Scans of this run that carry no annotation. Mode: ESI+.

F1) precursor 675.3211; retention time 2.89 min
# vs (70-100%)
86.0912 / 199.1781 / 243.1280
# s (30-70%)
191.0603 / 200.1805 / 227.1732 / 231.0959 / 241.0811 / 356.1102 / 356.2203
# m (10-30%)
102.0497 / 149.1520 / 163.0671 / 175.1212 / 228.1835 / 244.1307 / 259.0912 / 284.0900 / 284.2063 / 302.1094 / 328.2248 / 357.1007 / 357.2163 / 387.1694 / 457.2473 / 485.2561 / 672.9738 / 675.3196

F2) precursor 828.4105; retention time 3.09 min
# vs (70-100%)
488.1991
# s (30-70%)
242.1470
# m (10-30%)
489.2082 / 490.1914 / 587.2681 / 606.3342 / 681.3698 / 828.4124
# w (0-10%)
225.1245 / 259.1166 / 285.0506 / 341.1458 / 362.1714 / 370.3198 / 374.1088 / 391.1459 / 410.2966 / 438.8408 / 471.1793 / 484.9700 / 552.1452 / 565.1971 / 607.1910 / 620.7438 / 718.5109 / 738.9280 / 740.8799 / 813.4878

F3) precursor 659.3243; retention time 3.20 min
# vs (70-100%)
231.0956
# s (30-70%)
329.1816
# m (10-30%)
198.0885 / 206.1052 / 217.1202 / 218.1201 / 229.1178 / 240.0885 / 254.1742 / 288.1510 / 298.1358 / 300.1509 / 301.1849 / 310.1091 / 316.1469 / 316.1839 / 326.1727 / 330.1967 / 353.1415 / 397.3148 / 401.2319 / 402.2790 / 404.4028 / 412.2384 / 473.7846 / 485.8543 / 499.8963 / 527.2878

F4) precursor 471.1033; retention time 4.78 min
# vs (70-100%)
247.0443
# s (30-70%)
248.0471
# m (10-30%)
121.0606 / 235.1268 / 239.0291 / 246.0771 / 246.1998 / 250.9006 / 263.9115 / 265.0462 / 265.0753 / 267.0435 / 289.0684 / 289.8293 / 300.8354 / 314.9397 / 334.0300 / 344.8444 / 376.0666 / 401.1937 / 469.2248
# w (0-10%)
123.0878 / 206.9529 / 225.0652 / 247.1270 / 328.9524 / 400.9748 / 430.9997

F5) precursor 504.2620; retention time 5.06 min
# vs (70-100%)
504.2639
# m (10-30%)
198.9906 / 248.1949 / 450.2994 / 486.2542 / 487.2364
# w (0-10%)
135.1217 / 161.1262 / 162.0510 / 202.9782 / 213.1042 / 247.1782 / 265.1316 / 328.1252 / 329.1270 / 338.2628 / 354.2745 / 359.1470 / 362.8337 / 391.2367 / 434.2225 / 441.2677 / 458.2516 / 461.2608 / 468.2461 / 478.8217 / 488.3107 / 495.2587

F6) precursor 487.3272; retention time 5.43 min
# vs (70-100%)
244.1671
# m (10-30%)
113.9191 / 150.8491 / 193.9585 / 209.1443 / 211.0431 / 244.1280 / 245.1707 / 340.8194 / 362.1373 / 362.8601 / 405.0029 / 447.2421 / 484.2435
# w (0-10%)
171.0262 / 194.8454 / 211.1268 / 246.1666 / 247.1781 / 295.0622 / 296.2961 / 301.9687 / 330.0002 / 360.2521 / 368.9859 / 388.9359 / 407.1259 / 431.2328

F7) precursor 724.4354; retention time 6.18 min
# vs (70-100%)
437.1914
# m (10-30%)
438.2009 / 439.2025
# w (0-10%)
119.0791 / 164.9120 / 269.1736 / 289.2288 / 304.8879 / 307.1896 / 311.1816 / 369.2650 / 396.0959 / 430.0328 / 437.2768 / 440.1037 / 445.1263 / 453.1472 / 454.1803 / 455.1339 / 465.2056 / 474.1186 / 533.5330 / 541.2190 / 542.0424 / 548.6852 / 595.1047 / 625.4250 / 658.1091

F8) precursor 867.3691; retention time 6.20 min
# vs (70-100%)
453.1655
# s (30-70%)
454.1754 / 455.1624
# m (10-30%)
277.1662 / 402.0236 / 437.1863 / 441.0082 / 456.1624 / 634.9597 / 675.6890 / 683.3111
# w (0-10%)
202.0302 / 322.8065 / 345.6987 / 367.2463 / 435.0756 / 489.1413 / 513.0027 / 527.8307 / 551.1500 / 569.0591 / 577.0533 / 577.5146 / 579.1467 / 591.0469 / 605.5474 / 615.3187 / 673.6186

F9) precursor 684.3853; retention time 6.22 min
# vs (70-100%)
270.1832 / 272.2013
# s (30-70%)
271.1829
# m (10-30%)
166.9072 / 193.1120 / 205.8054 / 209.1324 / 242.9240 / 265.2023 / 273.2039 / 285.1049 / 296.8090 / 366.8919 / 373.1628 / 413.2565 / 429.9657 / 436.1581 / 437.1936 / 469.2174 / 471.2477 / 539.2401 / 552.7188 / 639.3044
# w (0-10%)
199.0743 / 325.1822 / 362.0874 / 477.0694 / 501.1408

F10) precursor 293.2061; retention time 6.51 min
# vs (70-100%)
184.0739
# s (30-70%)
185.0818
# m (10-30%)
159.0671 / 168.0764 / 183.0671
# w (0-10%)
86.0700 / 91.0522 / 115.9584 / 117.9568 / 117.9968 / 120.0463 / 129.0685 / 133.0638 / 134.9646 / 145.0447 / 149.1279 / 160.0732 / 166.0632 / 167.0710 / 167.0899 / 168.1090 / 170.0631 / 182.1940 / 230.1451 / 233.1569 / 247.9194 / 251.1001 / 259.1166

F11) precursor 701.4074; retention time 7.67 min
# vs (70-100%)
184.0725 / 701.4055
# s (30-70%)
409.2939
# m (10-30%)
315.1027 / 410.2963 / 503.2477 / 504.2605 / 555.3377 / 556.3549
# w (0-10%)
99.1114 / 133.0852 / 164.9411 / 255.1453 / 269.2030 / 315.0544 / 316.1187 / 317.1041 / 317.2245 / 333.1123 / 357.2105 / 365.1436 / 377.2621 / 394.2625 / 421.2404 / 530.2644 / 531.2461 / 533.2760 / 699.2318

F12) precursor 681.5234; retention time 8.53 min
# vs (70-100%)
351.2493 / 353.2643
# m (10-30%)
230.1405 / 305.2406 / 349.2676 / 350.2734 / 352.2545 / 354.2668 / 355.2648 / 405.2911
# w (0-10%)
141.0972 / 149.0648 / 247.1220 / 247.1720 / 253.0348 / 259.1007 / 268.1112 / 282.1262 / 304.2668 / 306.2456 / 312.2413 / 318.1880 / 351.1069 / 351.3101 / 353.6724 / 361.2670 / 369.2113 / 593.3648

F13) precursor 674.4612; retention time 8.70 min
# vs (70-100%)
267.1223 / 323.1843
# s (30-70%)
184.0730 / 268.1239 / 319.2552 / 321.2394 / 324.1892 / 433.1856 / 471.2365 / 489.2430 / 527.3044
# m (10-30%)
70.9815 / 163.1087 / 205.1230 / 284.2161 / 288.1708 / 319.1417 / 325.1879 / 377.3022 / 379.2445 / 379.2810 / 389.2746 / 415.1819 / 434.1874 / 472.2328 / 528.3015 / 535.4799 / 545.3022

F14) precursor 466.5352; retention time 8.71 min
# vs (70-100%)
466.5313
# m (10-30%)
209.0548 / 215.2507 / 223.0871 / 240.2637 / 262.1326 / 287.2975 / 305.2446 / 310.3222 / 325.2000 / 352.1555 / 377.1785 / 422.3168 / 423.2691 / 437.2464
# w (0-10%)
85.0951 / 119.0809 / 165.0657 / 173.1249 / 184.0767 / 203.0088 / 207.1278 / 211.0657 / 320.3040 / 335.2490 / 335.2963 / 406.3713 / 449.3792

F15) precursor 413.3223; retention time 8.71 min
# vs (70-100%)
413.3255
# m (10-30%)
83.0446 / 95.0800 / 118.0808 / 129.0696 / 137.1299 / 144.0782 / 146.0198 / 147.1147 / 151.1468 / 153.0502 / 156.9794 / 173.0726 / 178.1168 / 182.1561 / 184.0632 / 199.0798 / 222.0492 / 231.2117 / 232.1770 / 245.2126 / 259.1129 / 307.2100 / 348.2607 / 360.2967 / 361.3086 / 371.2490 / 372.2072

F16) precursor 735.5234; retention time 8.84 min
# vs (70-100%)
735.5179
# s (30-70%)
184.0724
# m (10-30%)
83.0556 / 142.9510 / 162.0003 / 178.1118 / 221.0612 / 247.1280 / 248.1102 / 282.2728 / 318.2196 / 322.3034 / 326.7832 / 355.2327 / 363.7768 / 387.2846 / 392.2868 / 393.0746 / 394.2736 / 398.3654 / 409.2716 / 421.2557 / 428.2326 / 443.2027 / 457.2646 / 582.2283 / 591.5381 / 592.5124

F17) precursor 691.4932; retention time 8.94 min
# vs (70-100%)
184.0716
# s (30-70%)
377.3002 / 691.4919
# m (10-30%)
126.0591 / 162.9048 / 265.2771 / 274.9700 / 282.2829 / 293.1189 / 307.1826 / 321.1868 / 322.3034 / 335.2120 / 335.3951 / 336.2548 / 349.2413 / 353.3059 / 355.0754 / 363.2530 / 379.1814 / 380.2854 / 390.3090 / 393.3546 / 417.3311 / 629.4323 / 630.5000 / 688.9714 / 689.4818

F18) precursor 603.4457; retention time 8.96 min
# vs (70-100%)
603.4475
# m (10-30%)
100.1090 / 131.0773 / 161.1385 / 186.9874 / 190.0963 / 216.8636 / 225.1345 / 227.1317 / 228.8993 / 250.1470 / 252.1244 / 256.2984 / 263.1958 / 272.1488 / 273.1926 / 282.2774 / 289.2753 / 291.1378 / 307.2189 / 319.2255 / 333.2757 / 335.2090 / 337.2392 / 350.2780 / 361.2520 / 364.1556 / 369.2258

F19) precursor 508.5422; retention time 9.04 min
# vs (70-100%)
508.5496
# m (10-30%)
89.0534 / 114.0866 / 121.0566 / 151.0735 / 184.0255 / 198.0239 / 203.0316 / 231.0214 / 234.9141 / 236.1496 / 253.1766 / 256.2574 / 258.2753 / 274.1989 / 282.3037 / 284.3268 / 285.3333 / 336.3564 / 340.1842 / 353.2345 / 368.3021 / 371.1572 / 429.3147 / 465.3108 / 468.3954 / 492.5534 / 493.5443

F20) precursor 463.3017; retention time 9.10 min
# vs (70-100%)
463.2999
# s (30-70%)
242.2809
# m (10-30%)
97.0635 / 109.0766 / 109.0994 / 110.9908 / 123.1101 / 125.0787 / 128.8573 / 135.1421 / 169.9874 / 174.0939 / 189.1572 / 199.0471 / 237.1083 / 239.0541 / 243.0849 / 245.0756 / 261.1839 / 270.3185 / 293.2000 / 299.2796 / 310.1959 / 315.2896 / 317.9459 / 351.1786 / 363.2758 / 461.3516

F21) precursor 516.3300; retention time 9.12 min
# vs (70-100%)
516.3289
# s (30-70%)
404.2109
# m (10-30%)
149.0985 / 173.1512 / 174.1291 / 177.0864 / 202.1207 / 220.1294 / 237.1416 / 244.0841 / 248.1271 / 249.1375 / 260.1604 / 264.2642 / 266.1309 / 266.1556 / 322.1875 / 344.1830 / 344.3288 / 384.3310 / 423.3470 / 456.2991 / 457.3111
# w (0-10%)
118.0830 / 120.0591 / 176.1248 / 261.1777 / 291.1412

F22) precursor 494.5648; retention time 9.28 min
# vs (70-100%)
494.5612
# m (10-30%)
86.0960 / 97.0855 / 97.1012 / 117.0510 / 143.9810 / 173.1519 / 181.9933 / 195.1707 / 224.1791 / 242.2470 / 242.2748 / 254.2985 / 259.0980 / 270.3157 / 292.9633 / 334.2975 / 377.3578 / 403.2815 / 407.3194 / 478.3226
# w (0-10%)
137.1305 / 180.9783 / 184.0694 / 274.8093 / 382.3788 / 421.2491 / 492.5517

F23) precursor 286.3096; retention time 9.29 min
# vs (70-100%)
175.0597 / 186.0543
# s (30-70%)
188.0677
# m (10-30%)
107.0826 / 109.0956 / 117.0670 / 124.0844 / 129.0654 / 146.0635 / 147.0569 / 148.0680 / 154.0521 / 157.1018 / 158.1025 / 162.0462 / 163.1664 / 168.0574 / 169.1131 / 171.1224 / 174.0734 / 183.1101 / 187.0550 / 201.0726 / 212.0766 / 212.1216 / 214.0886 / 215.0878 / 284.2937

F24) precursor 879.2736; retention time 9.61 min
# vs (70-100%)
471.1042
# s (30-70%)
473.0988
# m (10-30%)
128.1383 / 472.1022 / 474.1063
# w (0-10%)
95.0817 / 116.0470 / 125.9983 / 172.1152 / 173.1349 / 184.0663 / 261.1577 / 265.0526 / 284.2657 / 295.0198 / 295.1223 / 351.3120 / 471.1989 / 472.9999 / 474.0164 / 475.0963 / 506.2117 / 549.3379 / 599.5224 / 680.4746 / 682.4880 / 810.6007 / 875.5018

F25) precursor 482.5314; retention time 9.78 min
# vs (70-100%)
480.5475 / 482.5338
# m (10-30%)
46.0696 / 86.0979 / 109.0648 / 149.0953 / 156.1395 / 163.1440 / 165.1697 / 169.1239 / 175.0825 / 207.1718 / 223.1209 / 225.0342 / 225.0551 / 240.9587 / 247.1695 / 254.2885 / 255.2809 / 265.2456 / 283.3302 / 304.2260 / 386.3580 / 413.2222 / 422.4783 / 447.3780 / 466.5367 / 480.4164

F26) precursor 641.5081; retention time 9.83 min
# vs (70-100%)
641.5086
# s (30-70%)
101.0655 / 278.1429 / 280.1543 / 286.1798 / 320.1469 / 321.1503 / 639.4498
# m (10-30%)
84.0402 / 130.0606 / 130.0924 / 145.1012 / 149.0571 / 205.0986 / 227.1162 / 234.1566 / 247.1525 / 254.1388 / 262.1420 / 264.2676 / 274.0374 / 274.1458 / 361.3046 / 363.2607 / 430.3653 / 462.3103 / 584.3857 / 585.4089

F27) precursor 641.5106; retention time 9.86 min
# vs (70-100%)
641.5137
# s (30-70%)
264.2609 / 320.1478 / 584.3826 / 587.5110 / 639.5584
# m (10-30%)
85.0990 / 107.0868 / 133.0800 / 140.0720 / 163.1512 / 172.1121 / 176.0830 / 180.1446 / 192.1193 / 230.1467 / 253.1521 / 256.1209 / 263.8871 / 265.3065 / 277.1833 / 282.2682 / 285.3340 / 300.1513 / 302.1400 / 344.2263 / 372.1929 / 639.4184

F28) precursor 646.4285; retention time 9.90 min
# vs (70-100%)
646.4283
# s (30-70%)
223.0932
# m (10-30%)
216.1341 / 234.1449 / 283.1230 / 321.2339 / 474.2942 / 584.3948 / 586.4047 / 644.4141
# w (0-10%)
195.9207 / 204.8117 / 227.2006 / 245.0513 / 257.1237 / 274.1483 / 280.1530 / 303.2204 / 308.1521 / 309.1683 / 321.1875 / 391.2877 / 475.2804 / 509.6995 / 534.2899 / 587.4238 / 590.4027 / 644.5206

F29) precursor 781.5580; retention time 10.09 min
# vs (70-100%)
391.2806 / 413.2629
# s (30-70%)
184.0718 / 392.2965 / 393.3011 / 414.2636 / 778.5401 / 778.5887
# m (10-30%)
108.0887 / 118.0832 / 177.1342 / 331.2144 / 342.1674 / 365.2228 / 376.3379 / 391.1774 / 393.2472 / 413.3279 / 414.3491 / 415.2557 / 478.3343 / 489.3263 / 496.2896 / 537.2762 / 726.5598 / 747.3972 / 777.5851 / 779.5275

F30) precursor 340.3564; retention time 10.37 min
# vs (70-100%)
340.3547
# m (10-30%)
88.0723 / 127.0611
# w (0-10%)
81.0658 / 97.0618 / 101.0602 / 105.0599 / 112.1144 / 114.0889 / 121.0984 / 123.1060 / 124.9943 / 140.1143 / 144.0427 / 144.0809 / 156.1713 / 167.1464 / 173.1803 / 175.0621 / 175.1136 / 184.0717 / 186.0620 / 199.1140 / 240.2427 / 284.2964 / 284.6996 / 297.2996 / 306.1421

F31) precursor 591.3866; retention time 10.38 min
# vs (70-100%)
591.3929
# m (10-30%)
87.0372 / 91.0532 / 97.0932 / 109.0998 / 113.1376 / 120.9868 / 124.0841 / 125.0857 / 139.0738 / 140.0783 / 151.0714 / 165.1121 / 178.0934 / 198.1251 / 211.0565 / 212.0580 / 226.0845 / 282.2831 / 309.1370 / 314.3030 / 326.1981 / 337.2759 / 361.3359 / 408.2137 / 446.0450 / 481.2861 / 589.4420

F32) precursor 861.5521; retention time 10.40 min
# vs (70-100%)
415.1746 / 471.2391 / 527.2982
# s (30-70%)
581.2402 / 582.2438
# m (10-30%)
219.1725 / 416.1789 / 472.2447 / 473.2345 / 528.3041 / 563.2283 / 583.3656 / 619.2894 / 620.2861 / 637.3057 / 675.3556 / 693.3558 / 731.4136
# w (0-10%)
219.1040 / 527.4326 / 529.2982 / 563.2961 / 564.2322 / 583.2425 / 638.3051 / 732.4077 / 787.4868 / 788.4763

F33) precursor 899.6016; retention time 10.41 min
# vs (70-100%)
899.6079
# m (10-30%)
219.1737
# w (0-10%)
155.0337 / 215.0944 / 220.1847 / 243.2259 / 256.2266 / 261.1845 / 264.1042 / 323.1010 / 324.1166 / 380.1707 / 405.3284 / 408.1588 / 414.0107 / 429.2428 / 445.3582 / 480.2423 / 491.0755 / 540.7904 / 681.4475 / 681.5747 / 682.4105 / 778.5195 / 813.0257 / 895.6891 / 896.6027 / 897.8531

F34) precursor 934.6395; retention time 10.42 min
# vs (70-100%)
527.2974 / 581.2423 / 637.3032 / 693.3665 / 749.4221
# s (30-70%)
415.1734 / 471.2401 / 528.3063 / 582.2391 / 694.3664 / 750.4356 / 934.6445
# m (10-30%)
472.2526 / 583.3481 / 583.3777 / 584.3478 / 619.2969 / 620.2920 / 638.3101 / 639.4265 / 640.4218 / 675.3461 / 693.4675 / 695.3634 / 732.4143 / 750.4288 / 751.4174 / 805.5009

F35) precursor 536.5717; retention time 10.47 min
# vs (70-100%)
536.5752
# m (10-30%)
85.0584 / 87.0463 / 89.0590 / 95.0645 / 102.0677 / 105.0617 / 111.0757 / 155.1814 / 163.1457 / 170.0938 / 177.1525 / 180.0428 / 186.0833 / 219.0911 / 233.1928 / 264.2832 / 265.2656 / 271.3262 / 279.1584 / 282.3125 / 308.2876 / 396.2610 / 437.3462 / 464.5087 / 489.4531 / 520.5828 / 534.5788

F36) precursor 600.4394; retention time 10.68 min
# vs (70-100%)
225.0741
# s (30-70%)
161.0583 / 490.3174
# m (10-30%)
81.0712 / 95.0842 / 109.1040 / 120.9870 / 124.0884 / 133.0606 / 135.0780 / 146.0587 / 154.0547 / 163.1463 / 179.0699 / 189.0598 / 207.0629 / 207.0999 / 208.0712 / 209.0584 / 245.1699 / 263.1212 / 265.1230 / 281.1352 / 282.1398 / 299.1486 / 379.2789 / 488.2961 / 555.4683

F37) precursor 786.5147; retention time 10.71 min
# vs (70-100%)
786.5139
# s (30-70%)
184.0691
# m (10-30%)
123.0734 / 141.9040 / 179.0982 / 185.0776 / 213.1166 / 233.0667 / 279.0239 / 279.0843 / 284.9992 / 297.0928 / 311.3368 / 319.1620 / 346.1573 / 353.1573 / 433.1974 / 447.3825 / 465.2640 / 471.4014 / 617.4780 / 618.4962 / 620.3913 / 726.4942 / 726.5409 / 727.4982 / 727.5488 / 784.5680

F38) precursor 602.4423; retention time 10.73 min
# vs (70-100%)
602.4414
# m (10-30%)
124.0854 / 207.0654 / 225.0778 / 226.0708 / 227.1293 / 235.0218 / 265.1873 / 432.2417 / 490.3087 / 493.2853 / 545.3796
# w (0-10%)
145.0971 / 161.0583 / 181.0800 / 205.1310 / 227.0874 / 260.1684 / 261.1581 / 269.1055 / 281.1472 / 306.3480 / 352.3250 / 378.2011 / 399.2440 / 434.2566 / 556.4568 / 600.4192

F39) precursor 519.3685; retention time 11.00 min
# vs (70-100%)
517.4362 / 519.3677
# s (30-70%)
95.0881 / 101.0724 / 110.0780 / 137.1118 / 145.1072 / 152.1216 / 166.1279 / 173.1203 / 183.1373 / 199.0638 / 255.1676 / 269.2651 / 335.1228 / 348.1878 / 402.4154 / 442.8272 / 481.5222 / 517.3889 / 517.5039
# m (10-30%)
189.1662 / 201.1446 / 261.0597 / 270.3147 / 399.3429 / 407.3833 / 516.5009

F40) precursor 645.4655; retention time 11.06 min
# vs (70-100%)
645.4636
# s (30-70%)
264.2636
# m (10-30%)
101.0739 / 141.0637 / 145.8996 / 168.1394 / 173.0777 / 197.1966 / 202.0384 / 203.1815 / 246.8525 / 255.2300 / 262.2493 / 264.2027 / 265.2702 / 309.1674 / 313.3161 / 333.2029 / 343.2263 / 362.4048 / 363.1621 / 390.2414 / 404.2101 / 475.4205 / 487.4845 / 511.3959 / 591.3455 / 643.5204

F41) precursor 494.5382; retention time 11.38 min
# vs (70-100%)
494.5351
# w (0-10%)
93.0674 / 102.0830 / 111.1315 / 123.1127 / 124.0829 / 175.1058 / 184.9331 / 205.1961 / 242.2461 / 244.2462 / 251.0971 / 254.2454 / 254.2822 / 256.2614 / 257.2602 / 270.2783 / 284.3094 / 285.3005 / 313.3221 / 325.3192 / 326.3553 / 334.2134 / 389.4029 / 433.4195 / 461.4329 / 463.0387 / 470.5544

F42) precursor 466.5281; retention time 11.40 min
# vs (70-100%)
466.5240
# m (10-30%)
242.2823
# w (0-10%)
93.0654 / 102.0713 / 123.1141 / 132.0948 / 135.1093 / 149.1295 / 176.1214 / 177.1385 / 179.1363 / 183.1225 / 189.0008 / 191.0312 / 197.0648 / 214.2113 / 214.2565 / 229.2263 / 242.1769 / 242.2419 / 254.2495 / 257.2638 / 283.0668 / 335.2113 / 386.7180 / 416.7860 / 429.4159 / 463.7642

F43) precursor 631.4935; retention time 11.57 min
# vs (70-100%)
631.4846
# m (10-30%)
113.0933 / 205.1052 / 218.9800 / 221.0381 / 244.1408 / 284.2674 / 317.1680 / 333.2441 / 339.3060 / 341.1686 / 349.2531 / 359.2347 / 389.1287 / 403.2692 / 416.3469 / 431.1550 / 500.4397 / 515.4382 / 521.3036 / 583.4760 / 614.5317 / 628.5007 / 629.4696 / 629.5065 / 629.5540
# w (0-10%)
148.9801 / 291.0743

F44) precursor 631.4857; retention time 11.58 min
# vs (70-100%)
631.4829
# m (10-30%)
124.0890 / 185.0869 / 205.1047 / 239.1037
# w (0-10%)
101.0601 / 130.1493 / 153.0764 / 181.1516 / 182.1294 / 193.2061 / 221.0493 / 229.0709 / 235.1093 / 240.1684 / 246.0167 / 247.2060 / 279.2418 / 333.2397 / 345.2333 / 349.2077 / 357.2849 / 375.2549 / 495.5368 / 584.5458 / 614.5007 / 629.4699 / 629.5503

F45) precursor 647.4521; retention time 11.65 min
# vs (70-100%)
647.4546
# s (30-70%)
264.2701
# m (10-30%)
95.0826 / 113.0895 / 149.0680 / 179.0797 / 193.0560 / 211.0651 / 229.0813 / 253.2691 / 262.2825 / 265.2656 / 293.0831 / 339.2961 / 353.1472 / 355.1560 / 357.0127 / 422.2993 / 503.1442 / 535.3227 / 544.4863 / 583.2283 / 587.4185 / 613.5634 / 628.1547 / 630.5151 / 645.4619 / 645.5513

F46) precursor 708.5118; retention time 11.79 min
# vs (70-100%)
607.3931
# s (30-70%)
495.2651 / 551.3312 / 663.4565 / 664.4608
# m (10-30%)
85.0257 / 101.0673 / 119.0813 / 121.0592 / 184.0710 / 186.0785 / 245.1856 / 262.2495 / 288.1921 / 305.0965 / 465.2017 / 482.3084 / 490.6518 / 495.3434 / 504.3963 / 550.4098 / 552.3369 / 603.5190 / 607.5005 / 608.3917 / 609.4012 / 706.4307 / 706.4910

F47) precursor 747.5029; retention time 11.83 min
# vs (70-100%)
747.5028
# s (30-70%)
251.0970 / 269.0984
# m (10-30%)
86.0961 / 123.1153 / 141.0575 / 182.1973 / 184.1020 / 201.1422 / 205.0848 / 205.1113 / 252.0932 / 301.2172 / 346.8915 / 367.9226 / 575.3504 / 604.5535 / 629.5496 / 663.4376 / 674.1429 / 684.3956 / 685.4256 / 687.4665 / 688.4927 / 743.5419 / 744.5480 / 744.6259 / 745.5885

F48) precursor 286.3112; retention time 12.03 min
# vs (70-100%)
186.0546
# s (30-70%)
175.0605 / 188.0717
# m (10-30%)
121.0987 / 124.0819 / 129.0623 / 146.0579 / 147.0681 / 162.0540 / 166.0999 / 200.1059 / 202.0848
# w (0-10%)
90.9131 / 104.0478 / 131.0744 / 133.0504 / 143.0737 / 173.0552 / 174.0550 / 176.0704 / 179.1326 / 187.0594 / 198.0947 / 199.0615 / 210.0851 / 213.1019 / 242.1728 / 245.1267

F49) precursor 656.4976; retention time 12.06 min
# vs (70-100%)
225.0742
# s (30-70%)
197.0785
# m (10-30%)
113.0764 / 122.8548 / 135.0756 / 177.1107 / 179.0733 / 179.1429 / 207.0662 / 208.0708 / 211.0924 / 211.1964 / 294.2129 / 315.1638 / 328.1975 / 345.1897 / 362.2701 / 385.1782 / 412.0383 / 432.2287 / 545.3474 / 551.3240
# w (0-10%)
118.0661 / 133.0892 / 226.2521 / 304.0452 / 455.1722 / 597.5028

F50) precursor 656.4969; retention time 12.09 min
# vs (70-100%)
225.0754
# s (30-70%)
656.5043
# m (10-30%)
150.0956 / 179.0706 / 189.0674 / 202.1124 / 207.0658 / 226.0781 / 229.1644 / 264.1212 / 280.1230 / 289.9287 / 301.2161 / 313.2747 / 321.1732 / 332.1884 / 355.2350 / 358.4207 / 362.2582 / 371.1463 / 465.7712 / 506.3392 / 566.9183 / 597.4777 / 611.3417 / 654.5167 / 654.6430
# w (0-10%)
198.0746

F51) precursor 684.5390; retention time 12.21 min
# vs (70-100%)
225.0739
# s (30-70%)
207.0702 / 608.3936
# m (10-30%)
85.0163 / 174.0968 / 179.0707 / 186.0862 / 221.1173 / 241.0533 / 243.0869 / 260.1733 / 277.0404 / 288.1980 / 306.1972 / 321.2727 / 330.1804 / 355.0779 / 359.3015 / 377.3139 / 383.2525 / 391.2086 / 481.3166 / 495.2712 / 511.1540 / 552.3266 / 613.4957 / 637.5921 / 681.5300

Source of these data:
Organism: Pseudomonas aeruginosa
Mass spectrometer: maXis
Treatment: no bicarbonate (control)
Strain: PA14
Data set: Bicarbonate and Pseudomonas 3D
Tags: 3D Microbial culture
